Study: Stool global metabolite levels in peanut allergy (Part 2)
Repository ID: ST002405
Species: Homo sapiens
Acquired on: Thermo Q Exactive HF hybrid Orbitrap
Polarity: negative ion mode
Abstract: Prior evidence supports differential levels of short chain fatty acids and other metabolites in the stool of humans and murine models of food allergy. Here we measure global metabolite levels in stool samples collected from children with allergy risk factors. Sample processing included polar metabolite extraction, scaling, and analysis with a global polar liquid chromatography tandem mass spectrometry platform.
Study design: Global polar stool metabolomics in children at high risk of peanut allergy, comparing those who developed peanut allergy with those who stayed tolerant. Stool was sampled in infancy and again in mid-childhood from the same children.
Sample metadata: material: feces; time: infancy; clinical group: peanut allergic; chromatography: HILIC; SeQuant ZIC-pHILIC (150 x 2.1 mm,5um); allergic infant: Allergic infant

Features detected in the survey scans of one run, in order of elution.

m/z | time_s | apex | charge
279.0701 | 445 | 5.5e4 | -
146.0453 | 445 | 5.5e4 | -
244.1305 | 445 | 4.5e4 | -
258.0828 | 447 | 2.1e5 | -
201.0400 | 447 | 9.9e4 | -
100.0394 | 447 | 6.3e4 | -
143.1017 | 448 | 1.0e5 | -
167.0344 | 448 | 9.8e4 | -
106.0409 | 448 | 6.9e4 | -
187.0242 | 448 | 6.1e4 | -
299.1410 | 448 | 5.6e4 | -
146.0816 | 449 | 2.2e5 | -
143.0389 | 449 | 8.4e4 | -
241.0389 | 449 | 6.1e4 | 1
156.1025 | 449 | 5.9e4 | -
327.1043 | 449 | 5.6e4 | -
255.1085 | 449 | 5.4e4 | -
357.2505 | 449 | 4.5e4 | -
284.0624 | 451 | 2.0e5 | -
326.0727 | 451 | 1.7e5 | -
171.1385 | 451 | 7.2e4 | -
187.0718 | 451 | 6.3e4 | -
389.1202 | 451 | 4.6e4 | -
251.0771 | 452 | 2.2e5 | 1
322.0778 | 452 | 1.4e5 | -
243.0480 | 452 | 8.5e4 | -
229.1077 | 452 | 7.6e4 | -
174.0402 | 452 | 5.4e4 | -
121.5589 | 452 | 5.2e4 | -
91.0391 | 452 | 5.1e4 | -
135.0114 | 454 | 1.2e5 | -
141.0551 | 454 | 6.8e4 | -
187.0970 | 454 | 6.4e4 | -
150.0554 | 454 | 4.6e4 | -
377.1352 | 454 | 4.5e4 | -
130.1135 | 455 | 2.0e5 | -
183.1020 | 455 | 9.5e4 | -
90.9702 | 457 | 9.7e4 | -
244.0321 | 457 | 8.6e4 | -
297.1343 | 457 | 8.2e4 | -
259.1184 | 457 | 7.4e4 | -
123.9014 | 457 | 7.0e4 | -
307.1761 | 457 | 5.8e4 | -
155.0089 | 457 | 5.4e4 | -
111.0442 | 457 | 5.3e4 | -
250.0720 | 457 | 5.1e4 | -
213.0512 | 457 | 4.7e4 | -
358.1981 | 457 | 4.1e4 | -
181.0362 | 458 | 2.7e5 | 1
223.0973 | 458 | 7.1e4 | -
116.0708 | 458 | 6.6e4 | -
155.0011 | 458 | 6.4e4 | -
122.0651 | 458 | 5.2e4 | -
113.0236 | 458 | 4.2e4 | -
130.0591 | 460 | 1.9e5 | -
130.1126 | 460 | 1.9e5 | -
114.9354 | 460 | 5.7e4 | -
123.9880 | 461 | 2.7e5 | -
279.0844 | 461 | 1.6e5 | 1
245.1392 | 461 | 1.5e5 | -
308.0624 | 461 | 1.4e5 | -
150.0415 | 461 | 1.0e5 | -
187.0244 | 461 | 7.5e4 | -
435.0930 | 461 | 6.0e4 | -
230.1143 | 461 | 5.4e4 | -
209.0484 | 463 | 2.0e5 | -
355.0991 | 463 | 1.3e5 | -
101.0598 | 463 | 1.2e5 | -
115.0756 | 463 | 1.0e5 | -
201.1127 | 463 | 9.4e4 | -
272.0451 | 463 | 5.4e4 | -
74.0236 | 463 | 5.4e4 | -
185.0451 | 463 | 5.2e4 | -
217.0832 | 463 | 4.7e4 | -
223.0818 | 463 | 4.3e4 | -
157.1228 | 464 | 1.9e5 | -
322.1140 | 464 | 1.6e5 | 1
301.0675 | 464 | 1.2e5 | -
277.0564 | 464 | 1.0e5 | -
121.0574 | 464 | 7.6e4 | -
133.0770 | 464 | 7.1e4 | -
324.0570 | 464 | 6.8e4 | -
155.0344 | 464 | 6.7e4 | -
174.0846 | 464 | 4.6e4 | -
147.0655 | 466 | 1.8e5 | -
134.0484 | 466 | 1.2e5 | -
273.0618 | 466 | 1.2e5 | -
326.0879 | 466 | 1.0e5 | -
223.0262 | 466 | 6.5e4 | -
171.1387 | 466 | 5.7e4 | -
145.0136 | 466 | 5.3e4 | -
127.0393 | 466 | 4.2e4 | -
160.0398 | 466 | 4.2e4 | -
143.1070 | 467 | 2.0e5 | -
263.0409 | 467 | 1.3e5 | -
244.0936 | 467 | 1.3e5 | -
117.0184 | 467 | 1.1e5 | -
161.0328 | 467 | 1.1e5 | -
217.0719 | 467 | 6.0e4 | -
128.0082 | 467 | 5.5e4 | -
